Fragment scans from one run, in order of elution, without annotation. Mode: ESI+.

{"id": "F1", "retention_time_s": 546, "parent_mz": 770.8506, "MZ": [226.9511, 158.9592, 362.9135, 219.1717, 660.2890, 672.9720, 220.1915, 310.9920, 369.1530, 551.3232], "RelativeIntensity": [100, 73, 52, 51, 39, 36, 32, 30, 30, 30]}

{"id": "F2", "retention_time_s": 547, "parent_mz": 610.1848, "MZ": [355.0665, 147.0619, 221.0823, 356.0693, 299.0538, 239.0964, 149.0436, 285.0089, 281.0491, 400.9827], "RelativeIntensity": [100, 47, 43, 39, 36, 35, 32, 29, 28, 28]}

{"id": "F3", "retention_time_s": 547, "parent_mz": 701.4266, "MZ": [701.4305, 645.3625, 226.9488, 158.9654, 646.3561, 699.4866, 699.4078, 231.1551, 439.1931, 644.3696], "RelativeIntensity": [100, 64, 53, 41, 29, 28, 24, 23, 22, 21]}

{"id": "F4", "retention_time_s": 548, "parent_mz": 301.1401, "MZ": [198.1264, 299.2085, 244.1112, 192.0848, 267.1356, 132.9568, 212.2413, 227.1538, 184.1153, 181.0857], "RelativeIntensity": [100, 74, 57, 56, 56, 55, 55, 52, 50, 47]}

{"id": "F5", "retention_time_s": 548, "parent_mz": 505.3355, "MZ": [505.3363, 503.4290, 135.1183, 454.6691, 502.3833, 463.2673, 107.0828, 113.0228, 119.0797, 199.1134], "RelativeIntensity": [100, 42, 33, 31, 29, 28, 27, 27, 24, 24]}

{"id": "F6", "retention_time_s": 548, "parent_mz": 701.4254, "MZ": [701.4305, 226.9484, 158.9614, 245.1465, 156.0042, 244.1422, 198.1259, 90.9758, 514.1577, 281.0469], "RelativeIntensity": [100, 67, 59, 56, 40, 38, 37, 35, 35, 34]}

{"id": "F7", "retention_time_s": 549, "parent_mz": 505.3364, "MZ": [505.3319, 252.8818, 189.1553, 403.2289, 140.9548, 366.7739, 126.0869, 158.9616, 489.3878, 290.8171], "RelativeIntensity": [100, 33, 33, 33, 26, 24, 23, 22, 22, 22]}

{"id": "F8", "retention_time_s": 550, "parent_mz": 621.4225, "MZ": [621.4222, 581.4774, 604.9623, 217.1919, 237.1519, 340.3551, 163.1140, 511.2328, 358.3415, 600.7545], "RelativeIntensity": [100, 36, 32, 30, 29, 28, 26, 26, 25, 25]}

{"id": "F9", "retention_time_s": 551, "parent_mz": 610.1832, "MZ": [285.0045, 355.0652, 240.0911, 281.0591, 272.1589, 299.0651, 282.0421, 606.8776, 593.5314, 239.0917], "RelativeIntensity": [100, 76, 56, 51, 46, 45, 42, 41, 40, 38]}

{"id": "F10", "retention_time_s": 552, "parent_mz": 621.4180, "MZ": [621.4189, 311.2922, 224.1219, 347.1604, 592.8479, 266.1863, 581.4534, 348.2739, 294.8942, 566.3459], "RelativeIntensity": [100, 81, 53, 50, 46, 39, 38, 36, 36, 36]}

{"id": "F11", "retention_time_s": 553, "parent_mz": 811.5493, "MZ": [216.1372, 730.5750, 295.9241, 721.9978, 333.2693, 685.4729, 227.9554, 571.4117, 190.1586, 301.1307], "RelativeIntensity": [100, 96, 87, 78, 76, 76, 73, 73, 71, 69]}

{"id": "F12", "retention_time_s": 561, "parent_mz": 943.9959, "MZ": [214.9166, 232.9264, 398.8958, 944.0009, 484.8233, 228.9601, 754.1478, 366.1259, 857.7955, 198.9616], "RelativeIntensity": [100, 79, 76, 74, 56, 53, 53, 51, 51, 50]}

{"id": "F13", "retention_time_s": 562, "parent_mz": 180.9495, "MZ": [97.9654, 134.9406, 119.9566, 177.9068, 95.9681, 125.0630, 147.0764, 100.9288, 139.8910, 86.9408], "RelativeIntensity": [100, 72, 37, 30, 29, 28, 27, 26, 10, 4]}

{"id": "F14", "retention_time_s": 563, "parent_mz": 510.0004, "MZ": [232.9280, 190.1255, 426.1314, 406.2961, 278.2476, 242.8562, 497.1945, 375.7979, 372.3410, 360.8437], "RelativeIntensity": [100, 60, 54, 49, 48, 46, 45, 43, 42, 41]}

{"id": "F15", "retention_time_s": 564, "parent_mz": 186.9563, "MZ": [128.9367, 100.9281, 160.9098, 126.9573, 128.9910, 143.9982, 85.9267, 105.0676, 128.0410, 158.9314], "RelativeIntensity": [100, 76, 58, 57, 57, 57, 55, 49, 49, 49]}

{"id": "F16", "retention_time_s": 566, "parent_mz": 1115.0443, "MZ": [194.0336, 196.0316, 142.0462, 158.9790, 845.8979, 657.8554, 195.0377, 922.0302, 900.4664, 907.1084], "RelativeIntensity": [100, 70, 18, 18, 18, 17, 16, 16, 15, 14]}

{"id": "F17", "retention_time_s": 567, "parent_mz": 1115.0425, "MZ": [194.0353, 196.0321, 846.9810, 174.9090, 176.0163, 191.0873, 195.0395, 159.0895, 854.3245, 102.8575], "RelativeIntensity": [100, 61, 22, 17, 16, 16, 16, 15, 14, 14]}

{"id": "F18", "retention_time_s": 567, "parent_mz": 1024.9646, "MZ": [1003.9379, 1001.9346, 576.5278, 983.9260, 433.0616, 929.1092, 842.6825, 780.4960, 878.4911, 907.1325], "RelativeIntensity": [100, 91, 57, 57, 50, 47, 43, 42, 42, 41]}

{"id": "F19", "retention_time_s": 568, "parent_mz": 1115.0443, "MZ": [194.0327, 174.0021, 192.0166, 196.0306, 152.9884, 519.0887, 199.0992, 848.8593, 118.1497, 140.0724], "RelativeIntensity": [100, 38, 38, 37, 25, 25, 23, 23, 22, 21]}

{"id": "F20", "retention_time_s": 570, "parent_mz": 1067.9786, "MZ": [164.9783, 1067.9628, 174.9807, 482.6693, 591.3026, 778.5729, 146.9798, 827.7208, 764.2935, 921.9757], "RelativeIntensity": [100, 76, 62, 51, 50, 40, 39, 35, 34, 34]}

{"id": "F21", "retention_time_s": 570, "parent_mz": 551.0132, "MZ": [375.2114, 175.9925, 115.9622, 193.9733, 485.2878, 253.9828, 361.9484, 151.9805, 95.0092, 267.9818], "RelativeIntensity": [100, 97, 84, 82, 81, 77, 76, 74, 73, 73]}

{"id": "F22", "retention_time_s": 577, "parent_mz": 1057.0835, "MZ": [943.9906, 944.0099, 439.3766, 625.6338, 923.4823, 856.6831, 955.3198, 749.7493, 764.4485, 922.0312], "RelativeIntensity": [100, 80, 42, 42, 42, 40, 40, 37, 37, 37]}

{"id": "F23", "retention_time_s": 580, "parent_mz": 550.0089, "MZ": [115.9605, 185.9552, 507.4819, 439.9108, 401.8792, 79.9655, 357.3250, 463.2740, 470.3394, 514.9705], "RelativeIntensity": [100, 61, 59, 58, 56, 54, 54, 52, 52, 52]}

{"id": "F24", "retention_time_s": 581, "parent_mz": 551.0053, "MZ": [115.9618, 444.8129, 458.2453, 328.9809, 117.9601, 130.9880, 133.9723, 121.0844, 250.9066, 497.2703], "RelativeIntensity": [100, 73, 63, 60, 57, 55, 55, 52, 51, 50]}

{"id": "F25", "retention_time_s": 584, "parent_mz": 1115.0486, "MZ": [194.0322, 196.0279, 195.0306, 536.3813, 335.9124, 574.8185, 180.1868, 192.0141, 944.0274, 1025.8788], "RelativeIntensity": [100, 53, 36, 23, 20, 20, 20, 20, 19, 19]}

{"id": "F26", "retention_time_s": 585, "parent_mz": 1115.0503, "MZ": [194.0339, 176.0199, 713.7053, 196.0325, 206.0317, 853.0401, 136.0708, 150.9811, 175.0013, 193.0017], "RelativeIntensity": [100, 36, 30, 19, 17, 17, 16, 16, 16, 16]}

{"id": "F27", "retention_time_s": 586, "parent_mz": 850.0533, "MZ": [807.9872, 455.8836, 590.7711, 287.9831, 431.3489, 562.0771, 705.8096, 406.0557, 667.5916, 632.7584], "RelativeIntensity": [100, 53, 52, 51, 49, 46, 46, 44, 43, 42]}

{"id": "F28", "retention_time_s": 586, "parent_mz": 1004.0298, "MZ": [943.9832, 750.0654, 503.7761, 717.9335, 764.5476, 174.9987, 810.2634, 945.0105, 744.5690, 799.7369], "RelativeIntensity": [100, 52, 42, 40, 38, 35, 34, 34, 32, 32]}

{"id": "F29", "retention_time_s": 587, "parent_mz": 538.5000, "MZ": [372.8599, 232.9196, 410.8144, 211.0756, 379.1044, 442.4861, 253.8817, 356.8737, 432.4782, 321.2114], "RelativeIntensity": [100, 95, 88, 74, 72, 72, 68, 68, 66, 65]}

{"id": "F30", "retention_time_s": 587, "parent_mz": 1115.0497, "MZ": [194.0350, 196.0316, 178.8374, 202.0139, 786.7427, 804.0770, 204.0389, 913.3908, 922.0434, 929.5834], "RelativeIntensity": [100, 77, 30, 28, 26, 25, 24, 24, 24, 24]}

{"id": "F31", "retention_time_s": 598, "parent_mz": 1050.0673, "MZ": [129.0513, 943.9561, 464.2983, 225.1213, 796.7000, 801.7643, 1005.9698, 844.8048, 1009.0603, 868.5029], "RelativeIntensity": [100, 48, 32, 31, 30, 29, 29, 27, 26, 25]}

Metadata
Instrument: maXis
Sample: extract: methanol; run type: standard; dose: 10 µM
Dataset: NIH Pharmacologically Active Library
Repository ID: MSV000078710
